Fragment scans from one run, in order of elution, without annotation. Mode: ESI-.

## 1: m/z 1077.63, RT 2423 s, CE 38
405.30 11
509.31 30
567.38 100

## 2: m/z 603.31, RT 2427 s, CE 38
567.26 100

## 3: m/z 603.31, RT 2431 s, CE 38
567.27 100

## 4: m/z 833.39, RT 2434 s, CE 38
265.07 100
506.67 10
518.75 9
628.78 20
648.92 14
650.21 10
678.84 17
689.23 9
695.48 11
708.65 10
716.29 10
726.67 12
730.76 9
732.95 10
746.44 10
772.19 15
772.96 18
774.05 11
787.11 41
789.51 19
790.25 8
792.64 13
793.32 19
798.39 10
810.46 9
812.88 47
814.82 52
815.85 27

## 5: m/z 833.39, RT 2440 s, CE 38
265.08 100
431.00 17
544.53 9
616.37 10
621.20 16
624.25 12
628.02 9
648.90 19
659.93 9
684.73 12
687.99 9
693.00 10
709.06 11
709.71 10
718.37 12
729.14 13
733.39 9
764.94 14
768.17 10
768.81 12
773.89 16
786.95 52
790.10 23
792.81 17
796.13 9
805.07 10
812.90 35
814.07 23

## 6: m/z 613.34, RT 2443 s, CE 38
567.27 100

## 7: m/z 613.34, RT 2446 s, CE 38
567.25 100

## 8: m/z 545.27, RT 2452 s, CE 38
509.22 100
524.94 4

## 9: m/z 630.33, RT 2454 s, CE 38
364.08 9
394.71 9
397.91 14
456.42 9
461.06 8
464.99 12
486.26 13
501.10 10
516.17 8
525.84 17
546.45 8
550.92 10
557.17 11
561.92 11
563.11 9
570.12 16
571.22 34
584.05 28
586.05 32
587.48 18
589.63 39
590.24 19
591.21 13
603.10 15
609.92 100
610.93 52
612.22 55
612.86 19

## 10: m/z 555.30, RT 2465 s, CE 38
509.21 100

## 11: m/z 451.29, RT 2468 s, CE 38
405.22 100

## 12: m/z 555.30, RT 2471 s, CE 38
509.23 100

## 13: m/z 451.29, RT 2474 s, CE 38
405.19 100

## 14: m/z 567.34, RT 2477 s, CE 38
405.20 100

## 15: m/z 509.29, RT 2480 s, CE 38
161.03 10
178.96 18
347.16 100
488.92 4

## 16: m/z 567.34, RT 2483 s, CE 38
405.18 100

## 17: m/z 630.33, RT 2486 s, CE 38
363.09 9
375.18 22
400.33 9
470.25 9
482.94 15
485.91 39
498.31 9
507.07 10
508.37 9
510.36 11
516.41 9
543.01 10
546.51 27
567.25 11
568.44 15
569.29 17
570.22 32
571.06 30
583.65 29
584.40 10
586.30 39
590.25 36
591.12 32
602.91 23
609.94 88
610.97 100
611.87 22
612.55 20

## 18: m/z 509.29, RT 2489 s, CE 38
160.99 11
178.99 22
347.20 100
488.94 4

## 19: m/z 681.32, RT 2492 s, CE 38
567.23 5
613.12 4
634.38 9
635.06 100
660.84 7

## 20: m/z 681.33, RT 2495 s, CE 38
613.03 4
635.11 100

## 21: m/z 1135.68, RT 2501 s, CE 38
567.32 100

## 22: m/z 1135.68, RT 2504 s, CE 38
567.22 100

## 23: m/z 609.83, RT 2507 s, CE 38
406.03 15
466.23 17
476.14 17
484.96 24
485.70 14
501.27 17
504.53 14
509.99 17
529.25 30
541.35 14
549.10 66
550.07 52
562.84 35
563.57 100
565.14 70
566.16 24
569.00 32
570.15 42
573.26 34
579.23 15
582.22 18
587.71 12
588.64 94
589.89 98
591.18 59
592.13 19
600.24 30
601.30 15

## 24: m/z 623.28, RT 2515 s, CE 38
448.87 5
451.09 5
474.86 11
476.88 9
478.90 8
496.94 8
499.01 8
509.13 7
516.72 5
518.90 13
523.29 5
529.14 7
542.96 6
554.56 5
559.03 9
562.84 18
563.99 4
577.11 68
578.59 13
579.72 13
581.00 8
582.88 10
587.37 4
593.06 7
595.00 7
602.99 100
603.94 16
605.17 14

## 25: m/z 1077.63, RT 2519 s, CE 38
451.56 4
509.16 19
510.20 22
567.21 100
568.30 76
742.55 6
853.62 5
955.77 5
963.36 7
990.26 11
1007.07 6
1014.33 8
1017.98 10
1018.79 7
1028.97 7
1034.00 7
1038.77 13
1042.22 5
1057.99 11
1058.86 22
1060.13 5

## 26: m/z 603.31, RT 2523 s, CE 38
567.26 100

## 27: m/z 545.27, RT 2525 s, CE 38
509.21 100
524.99 6

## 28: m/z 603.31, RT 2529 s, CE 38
567.26 100

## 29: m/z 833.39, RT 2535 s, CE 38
265.05 100
341.13 8
431.12 14
460.09 9
548.98 8
600.03 7
608.82 14
667.34 9
688.78 13
708.19 8
718.81 8
727.11 8
728.93 17
733.05 18
745.48 12
752.87 11
772.43 31
786.75 34
787.38 27
788.03 11
788.98 13
792.36 10
793.04 31
812.47 19
813.08 16
813.98 31
815.61 16
816.60 8

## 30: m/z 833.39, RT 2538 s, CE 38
265.05 100
507.22 9
585.20 9
629.13 12
645.67 10
658.87 7
659.88 9
672.91 8
688.98 30
708.93 16
709.90 11
718.83 15
728.93 10
730.27 14
767.72 7
769.09 10
772.53 32
773.24 15
774.16 9
786.98 58
792.80 14
793.84 9
804.74 7
813.01 94
813.90 15
814.59 9
815.55 21
818.23 7

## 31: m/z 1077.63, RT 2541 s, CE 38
508.87 7
509.49 4
567.23 100
664.87 8
807.49 5
853.64 4
876.19 5
897.22 5
910.93 6
916.69 5
933.53 8
953.41 5
970.94 5
1016.80 12
1027.50 14
1031.38 11
1032.97 5
1033.84 7
1040.67 4
1057.11 6
1058.25 11
1059.18 6

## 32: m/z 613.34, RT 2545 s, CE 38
567.28 100

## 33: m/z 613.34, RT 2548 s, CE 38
567.27 100

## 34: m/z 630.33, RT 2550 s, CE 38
288.09 16
319.06 9
369.55 9
483.01 13
486.25 11
495.10 9
506.67 18
526.15 9
548.07 12
551.18 9
562.74 11
564.06 10
565.03 16
567.50 27
569.34 10
570.27 43
571.31 13
584.28 23
586.43 24
587.17 25
589.80 29
590.80 11
594.53 21
601.23 19
609.92 28
610.97 100
612.31 84
614.68 10

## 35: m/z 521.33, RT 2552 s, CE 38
160.99 5
270.84 5
306.99 4
371.01 4
377.17 5
387.05 5
388.19 5
393.07 8
414.77 6
416.96 9
421.02 5
441.05 14
460.91 22
462.13 7
473.03 4
475.23 100
477.07 40
478.11 8
481.05 37
485.19 4
501.04 62
502.03 27
503.22 13
504.39 5
506.25 7

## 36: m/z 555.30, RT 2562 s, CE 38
509.22 100

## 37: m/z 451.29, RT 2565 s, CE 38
405.18 100

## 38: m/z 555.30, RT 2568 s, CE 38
509.23 100

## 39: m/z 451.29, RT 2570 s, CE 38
405.26 100

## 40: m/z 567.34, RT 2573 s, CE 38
405.20 100

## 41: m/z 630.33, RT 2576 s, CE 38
409.08 29
422.94 23
424.37 19
442.01 17
448.23 19
470.36 26
486.27 65
497.40 40
501.06 31
525.79 25
543.90 18
561.81 69
562.95 100
567.20 27
571.18 19
583.21 43
583.99 71
586.08 37
590.16 33
590.95 32
594.45 46
608.79 94
610.20 43
610.89 68
612.10 56
613.22 74
614.93 57
621.79 49

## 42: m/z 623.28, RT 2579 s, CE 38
419.04 12
436.44 13
451.33 16
465.28 12
478.96 13
487.01 45
496.32 15
534.55 14
535.40 33
552.35 16
554.64 100
555.57 31
559.94 31
563.12 17
577.21 50
580.29 14
590.70 13
594.90 19
595.56 19
602.08 21
603.27 21
605.10 21
605.87 55
606.87 13
607.55 15
608.32 15
613.68 39
614.57 36

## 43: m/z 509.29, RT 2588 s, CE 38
160.97 9
179.08 19
347.24 100
440.72 14

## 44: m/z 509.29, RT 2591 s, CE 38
161.07 7
179.04 21
347.17 100
440.76 8

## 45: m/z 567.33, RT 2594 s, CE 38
405.20 100

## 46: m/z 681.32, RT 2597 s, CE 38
567.48 4
613.00 11
634.44 12
635.07 100
663.40 5
665.69 9
671.42 13
672.33 8

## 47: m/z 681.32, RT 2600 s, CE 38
553.19 5
568.29 4
608.99 5
612.85 13
635.02 100
659.40 4
663.18 7
665.19 8
666.20 4
671.51 9
672.61 7

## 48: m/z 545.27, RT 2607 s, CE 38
509.21 100

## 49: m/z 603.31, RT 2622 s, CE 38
567.25 100

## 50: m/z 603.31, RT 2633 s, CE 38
567.25 100

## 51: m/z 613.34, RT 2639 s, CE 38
567.26 100

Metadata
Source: Homo sapiens
MS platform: Thermo LTQ XL
Study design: Lipidomics of phospholipids co-purified with the human LAT1-4F2hc amino acid transporter complex expressed in HEK cells. Untreated complex is compared with a progressively delipidated complex to tell which lipids bind most tightly.
Preparation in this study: Purified complex in detergent, buffer-exchanged into ammonium acetate; lipids extracted and reconstituted in acetonitrile/water and isopropanol with ammonium formate; reversed-phase C18 LC-MS/MS on a Thermo LTQ XL.
Treatment: delipidation
Material: LAT1-4F2hc complex purified from HEK cells
Method: reversed phase C18, LC-MS/MS, Thermo LTQ XL
Genotype: wild type
Study: LAT1-4F2hc Lipidomics
